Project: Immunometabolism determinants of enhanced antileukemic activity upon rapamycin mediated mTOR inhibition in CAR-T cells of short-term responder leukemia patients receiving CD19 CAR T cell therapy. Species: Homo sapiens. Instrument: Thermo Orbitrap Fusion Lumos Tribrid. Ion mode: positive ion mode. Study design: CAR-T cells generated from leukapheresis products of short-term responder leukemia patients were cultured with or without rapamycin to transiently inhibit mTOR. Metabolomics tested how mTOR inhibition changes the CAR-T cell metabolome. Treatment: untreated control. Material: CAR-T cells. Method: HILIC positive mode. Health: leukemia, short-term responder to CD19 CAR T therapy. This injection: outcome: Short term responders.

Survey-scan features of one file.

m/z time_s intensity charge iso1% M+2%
318.1913 99 1.5e5 - - -
200.1281 99 1.5e5 - - -
195.1379 99 1.4e5 - - -
727.5467 99 1.2e5 - - -
474.3271 99 1.2e5 - - -
123.9643 99 7.0e5 - - -
194.1176 99 1.5e5 - - -
297.0826 99 1.5e5 - - -
212.1492 99 1.2e5 - - -
322.0780 99 1.2e5 - - -
664.4571 100 5.6e5 - - -
355.0699 100 5.0e5 - - -
212.1645 100 2.1e5 - - -
109.0648 100 1.4e5 - - -
131.9617 100 1.2e5 - - -
372.2595 100 1.2e5 - - -
272.2221 100 1.6e5 - - -
429.1900 100 1.1e5 - - -
773.5863 100 1.1e5 - - -
102.1308 101 4.1e5 - - -
123.0599 101 1.5e5 - - -
124.0586 102 6.9e5 - - -
276.1959 102 3.5e5 - - -
416.2856 102 1.8e5 - - -
354.3367 102 1.5e5 - - -
731.6062 102 1.1e5 - - -
455.4289 102 1.1e5 - - -
97.0396 103 2.2e5 - - -
212.1282 103 1.4e5 - - -
201.9758 103 1.4e5 - - -
555.1762 103 1.3e5 - - -
629.1954 103 1.3e5 - - -
258.2065 103 1.8e5 - - -
776.5574 104 1.2e5 - - -
101.1073 105 1.2e5 - - -
146.9833 105 1.2e5 - - -
81.0447 106 7.6e5 - - -
339.2894 106 3.5e5 - - -
167.1542 106 1.1e5 - - -
178.2879 106 1.8e5 - - -
251.9751 106 1.7e5 - - -
80.0206 106 1.7e5 - - -
603.5354 106 1.2e5 - - -
124.0586 107 8.3e5 - - -
289.0072 107 2.9e5 - - -
247.9805 107 1.2e5 - - -
81.0447 107 6.8e5 - - -
537.8788 107 1.2e5 - - -
324.2019 108 1.1e5 - - -
133.0859 109 1.4e5 - - -
89.0709 109 1.4e5 - - -
358.2435 109 1.3e5 - - -
212.1492 109 1.2e5 - - -
121.9662 109 1.2e6 - - -
135.0804 109 1.6e5 - - -
179.1068 109 1.4e5 - - -
570.4577 109 1.2e5 - - -
139.1229 110 7.6e5 1 11 -
217.1048 110 2.8e5 - - -
163.1481 110 1.2e5 - - -
168.1230 110 4.6e5 - - -
198.1852 110 3.4e5 - - -
208.9987 110 2.5e5 - - -
89.0597 110 2.4e5 - - -
266.1732 110 1.7e5 - - -
299.1492 110 1.6e5 - - -
247.0939 111 4.8e5 - - -
208.1696 111 3.1e5 - - -
180.1747 111 1.6e5 - - -
647.4588 111 8.1e5 - - -
124.0522 111 6.6e5 - - -
97.0760 111 6.2e5 - - -
173.0785 111 4.5e5 - - -
394.1554 111 4.5e5 1 26 -
102.1308 112 4.9e5 - - -
96.0443 112 2.1e5 - - -
270.2792 112 1.3e5 - - -
121.9662 113 1.1e6 - - -
80.0494 113 9.5e5 - - -
119.0604 113 3.6e5 - - -
151.1117 113 1.2e5 - - -
271.1663 113 1.1e5 - - -
139.9879 113 1.1e5 - - -
239.1491 114 1.0e6 1 15 -
312.3628 114 1.2e5 - - -
261.1310 114 1.6e5 - - -
219.0766 114 1.3e5 - - -
146.0600 115 1.9e5 - - -
256.1756 116 3.7e5 - - -
776.2314 117 1.3e5 - - -
280.1908 117 1.3e5 - - -
250.1802 117 1.2e5 - - -
139.1229 117 7.9e5 - - -
270.1449 118 1.2e5 - - -
300.2020 119 7.8e5 1 10 -
283.1753 119 5.7e5 - - -
102.1309 119 5.1e5 - - -
212.1645 119 4.9e5 - - -
179.0353 119 2.7e5 - - -
146.9833 119 1.6e5 - - -
689.5591 119 2.0e5 - - -
148.0967 120 6.4e5 - - -
230.1752 120 3.8e5 - - -
144.9885 120 3.6e5 - - -
254.1752 120 1.1e5 - - -
438.9895 120 1.3e5 - - -
205.1699 120 1.1e5 - - -
254.0242 121 1.6e5 - - -
167.9985 121 1.1e5 - - -
148.0968 122 7.1e5 - - -
810.6812 122 1.2e5 - - -
127.1230 122 1.3e5 - - -
203.2199 123 1.2e5 - - -
206.1387 123 3.5e5 - - -
103.9553 124 1.3e6 - - -
121.9661 124 1.3e6 - - -
100.0757 124 7.1e5 - - -
224.1283 124 1.1e5 - - -
344.2279 125 7.9e5 1 15 -
97.0648 126 4.3e5 - - -
408.2231 126 1.1e5 - - -
97.0760 127 5.8e5 - - -
327.2015 127 2.2e5 - - -
299.1491 127 1.5e5 - - -
321.1310 127 1.2e5 - - -
250.9880 127 1.1e5 - - -
168.0655 127 3.2e5 - - -
90.0550 127 1.1e5 - - -
144.9884 128 3.5e5 - - -
144.9751 128 2.6e5 - - -
144.9850 128 2.6e5 - - -
230.0041 128 2.4e5 - - -
316.3212 128 1.9e5 - - -
150.0549 128 1.6e5 - - -
388.2541 129 6.3e5 1 22 -
227.1756 129 1.3e5 - - -
141.0910 129 1.2e5 - - -
371.2275 129 1.2e5 - - -
97.0760 130 5.6e5 - - -
102.1311 131 4.8e5 - - -
408.3686 131 1.1e5 - - -
211.9932 131 4.1e5 - - -
376.2329 131 1.1e5 - - -
81.0447 132 7.7e5 - - -
700.5719 132 4.3e5 - - -
520.5085 132 3.1e5 1 39 -
216.1595 132 1.7e5 - - -
227.0094 132 1.5e5 - - -
198.1488 132 3.0e5 - - -
682.5608 132 2.1e5 1 63 -
165.9829 132 2.0e5 - - -
196.1333 132 1.1e5 - - -
107.0855 133 2.1e5 - - -
102.1339 133 1.3e5 - - -
121.9661 134 1.2e6 - - -
103.9553 134 1.1e6 - - -
432.2804 135 5.4e5 1 23 -
144.9882 135 3.1e5 - - -
246.2429 136 1.2e5 - - -
181.1223 136 1.2e5 - - -
357.0671 136 1.1e5 - - -
212.9914 137 1.7e5 - - -
100.1121 137 1.3e5 - - -
139.1230 138 8.2e5 - - -
776.2319 138 1.1e5 - - -
153.1022 138 1.1e5 - - -
487.0141 139 1.3e5 - - -
476.3060 140 3.7e5 1 25 -
121.0841 140 3.0e5 - - -
72.0808 140 1.1e5 - - -
812.6139 141 1.1e5 - - -
281.0511 142 1.2e5 - - -
100.0757 143 7.6e5 - - -
126.0662 143 1.1e5 - - -
97.0760 143 5.7e5 - - -
139.1230 144 8.4e5 - - -
156.1131 144 6.6e5 - - -
725.5286 144 1.4e5 - - -
520.3327 144 2.4e5 - - -
548.3272 144 1.6e5 - - -
380.2278 144 1.1e5 - - -
154.1226 144 1.1e5 - - -
121.9661 145 1.2e6 - - -
210.1124 145 1.1e5 - - -
272.1503 146 1.8e5 - - -
504.0408 146 1.7e5 - - -
373.0983 146 1.5e5 - - -
555.1765 146 1.2e5 - - -
178.2875 147 1.5e5 - - -
97.0760 147 6.1e5 - - -
244.2274 147 1.1e5 - - -
227.1279 148 1.2e5 - - -
94.0651 148 1.2e5 - - -
102.1235 148 2.1e5 - - -
310.9186 148 1.5e5 - - -
193.1224 148 1.4e5 - - -
98.0964 148 1.1e5 - - -
292.1910 148 1.1e5 - - -
805.5484 149 1.2e5 - - -
81.0447 149 7.4e5 - - -
175.1522 149 1.1e5 - - -
214.1420 150 1.2e5 - - -
125.0709 151 3.4e5 - - -
564.3586 151 1.8e5 - - -
97.0760 152 6.7e5 - - -
126.0662 152 1.3e5 - - -
174.1489 152 1.0e6 - - -
100.0757 153 6.8e5 - - -
167.1067 153 1.3e5 - - -
184.1082 153 1.2e5 - - -
102.1309 153 5.0e5 - - -
102.1345 153 1.2e5 - - -
675.5432 154 2.6e5 - - -
373.9629 154 1.2e5 - - -
781.5481 154 1.2e5 - - -
219.1745 154 1.1e5 - - -
326.3782 155 2.5e5 - - -
380.2279 155 1.2e5 - - -
703.2140 155 1.5e5 - - -
152.0899 155 1.1e5 - - -
565.5658 155 1.1e5 - - -
496.4206 156 1.2e5 - - -
522.5969 156 1.1e5 - - -
139.1230 156 8.6e5 - - -
100.0757 156 7.4e5 - - -
807.5632 156 1.3e5 - - -
396.9790 157 1.3e5 - - -
402.3580 158 1.1e5 - - -
277.1911 158 4.6e5 - - -
298.3471 159 4.1e5 - - -
224.1283 159 1.3e5 - - -
153.0739 159 1.1e5 - - -
253.1911 159 1.2e5 - - -
100.0757 160 7.6e5 - - -
97.0760 160 7.5e5 - - -
97.0648 160 4.4e5 - - -
107.0491 160 3.9e5 - - -
254.0180 160 3.4e5 - - -
102.1233 160 2.4e5 - - -
148.0968 160 6.5e5 - - -
102.1340 160 1.5e5 - - -
610.1838 160 1.2e5 - - -
152.0706 161 1.1e6 - - -
144.9886 161 3.7e5 - - -
134.0600 162 3.1e5 - - -
757.5491 162 1.2e5 - - -
699.5945 162 1.2e5 - - -
211.1440 162 1.1e5 - - -
298.0970 162 6.7e5 1 15 -
190.0976 162 1.2e5 - - -
278.1947 163 1.2e5 - - -
270.3156 163 2.6e5 - - -
159.1128 164 1.5e5 - - -
218.2115 164 1.1e5 - - -
97.0760 164 6.4e5 - - -
168.9825 164 2.5e5 - - -
144.9753 165 3.3e5 - - -
332.3313 166 5.0e5 1 29 -
193.0064 166 1.7e5 - - -
350.1811 166 1.1e5 - - -
156.1383 166 2.6e5 - - -
211.1329 167 1.3e5 - - -
127.0866 167 8.1e5 - - -
452.3945 167 1.5e5 - - -
392.2281 167 1.3e5 - - -
809.5834 167 1.1e5 - - -
208.1544 168 7.2e5 - - -
254.0241 168 1.7e5 - - -
136.1121 168 1.5e5 - - -
362.2173 169 1.1e5 - - -
629.1954 169 1.4e5 - - -
100.0757 170 6.6e5 - - -
157.0608 170 1.1e5 - - -
144.9887 170 3.2e5 - - -
268.9986 170 1.5e5 - - -
130.0651 170 1.3e5 - - -
131.9617 170 1.1e5 - - -
81.0447 171 6.7e5 - - -
304.3001 171 4.3e5 1 32 -
233.9935 171 1.7e5 - - -
354.3367 171 1.2e5 - - -
221.0922 171 2.6e5 - - -
271.0144 172 8.2e5 - - -
780.5760 172 1.1e5 - - -
271.0254 173 1.8e5 - - -
604.5383 173 1.2e5 - - -
97.0760 174 7.4e5 - - -
100.0757 174 6.9e5 - - -
282.2793 174 1.9e5 - - -
676.5466 174 1.2e5 - - -
750.4070 174 1.2e5 - - -
603.5347 175 3.0e5 - - -
211.9973 175 1.5e5 - - -
270.2792 175 1.4e5 - - -
230.1752 175 1.2e5 - - -
778.5711 175 1.2e5 - - -
211.1441 175 1.1e5 - - -
139.9879 175 1.1e5 - - -
139.1230 176 7.5e5 - - -
210.0091 176 4.0e5 - - -
140.0818 176 1.5e5 - - -
102.1313 176 5.8e5 - - -
144.9849 176 4.5e5 - - -
144.9878 176 4.2e5 - - -
187.9569 176 1.5e5 - - -
181.0335 177 1.3e5 - - -
753.5613 177 1.3e5 - - -
272.0157 177 1.1e5 - - -
130.0862 178 2.8e5 - - -
748.5269 178 1.8e5 1 68 -
253.0206 178 1.1e6 - - -
397.9630 178 2.1e5 - - -
300.2899 178 1.4e5 - - -
321.3154 178 1.3e5 - - -
607.5573 178 1.2e5 - - -
408.3686 178 1.2e5 - - -
780.5773 178 1.1e5 - - -
412.3211 179 3.0e5 - - -
147.0552 179 1.7e5 - - -
725.5292 179 1.6e5 - - -
396.9791 179 1.2e5 - - -
102.1310 180 6.4e5 - - -
750.5418 180 2.7e5 1 51 -
304.1756 180 1.1e5 - - -
591.5345 180 1.1e5 - - -
102.1233 181 2.5e5 - - -
438.9896 181 1.3e5 - - -
724.5272 181 4.0e5 - - -
766.5603 181 2.0e5 1 37 -
254.0242 183 1.6e5 - - -
168.1132 183 1.1e5 - - -
577.5189 183 1.1e6 - - -
137.0790 183 4.6e5 - - -
186.9932 183 1.8e5 - - -
575.5030 183 1.3e5 - - -
247.0939 184 6.2e5 - - -
87.0441 184 1.1e5 - - -
121.9661 184 1.3e6 - - -
102.1313 184 6.4e5 1 15 -
75.0553 184 1.3e5 - - -
153.1022 184 1.2e5 - - -
210.1602 184 1.1e5 - - -
380.2278 184 1.1e5 - - -
578.5223 185 4.0e5 - - -
164.0068 185 1.5e5 - - -
81.0447 185 7.6e5 - - -
267.2068 185 1.2e5 - - -
214.1434 185 1.1e5 - - -
116.0706 186 1.2e5 - - -
100.0757 187 7.0e5 - - -
288.2899 187 2.9e5 - - -
159.1128 187 1.5e5 - - -
274.1650 187 1.3e5 - - -
231.0021 187 1.1e5 - - -
161.0921 187 1.8e5 - - -
754.5728 187 1.1e5 - - -
97.0760 188 7.5e5 - - -
512.4156 188 1.2e5 - - -
81.0447 188 7.2e5 - - -
339.1844 189 1.4e5 - - -
726.5406 189 1.2e5 - - -
295.1906 189 1.1e5 - - -
356.0682 189 1.9e5 - - -
148.0967 191 6.5e5 - - -
768.5528 191 3.5e5 - - -
135.0804 191 1.1e5 - - -
175.0867 191 1.9e5 - - -
118.0862 192 1.1e5 - - -
170.1175 192 4.5e5 - - -
766.5358 192 1.4e5 - - -
340.3479 192 1.3e5 - - -
282.2064 192 1.1e5 - - -
94.0652 192 1.1e5 - - -
100.0757 193 7.1e5 - - -
355.0636 193 5.9e5 - - -
121.9661 194 1.3e6 - - -
167.1067 194 1.2e5 - - -
304.1756 194 1.1e5 - - -
810.5994 195 3.5e5 - - -
193.1628 195 2.4e5 - - -
188.1282 195 1.5e5 - - -
84.0444 195 1.1e5 - - -
121.0396 196 3.6e5 - - -
334.1862 196 1.6e5 - - -
112.0505 196 3.3e5 - - -
809.5875 196 1.5e5 - - -
796.6207 196 1.3e5 - - -
139.0502 198 4.4e5 - - -
105.9535 198 7.4e5 - - -
144.9854 198 4.5e5 - - -
185.9588 198 4.2e5 - - -
233.9150 198 3.5e5 - - -
144.9888 198 3.5e5 - - -
104.9923 198 2.9e5 - - -
101.0710 198 1.3e5 - - -
144.9939 198 1.2e5 - - -
321.3153 199 1.4e5 - - -
81.0447 199 7.5e5 - - -
102.1309 199 6.4e5 - - -
127.0865 200 6.8e5 - - -
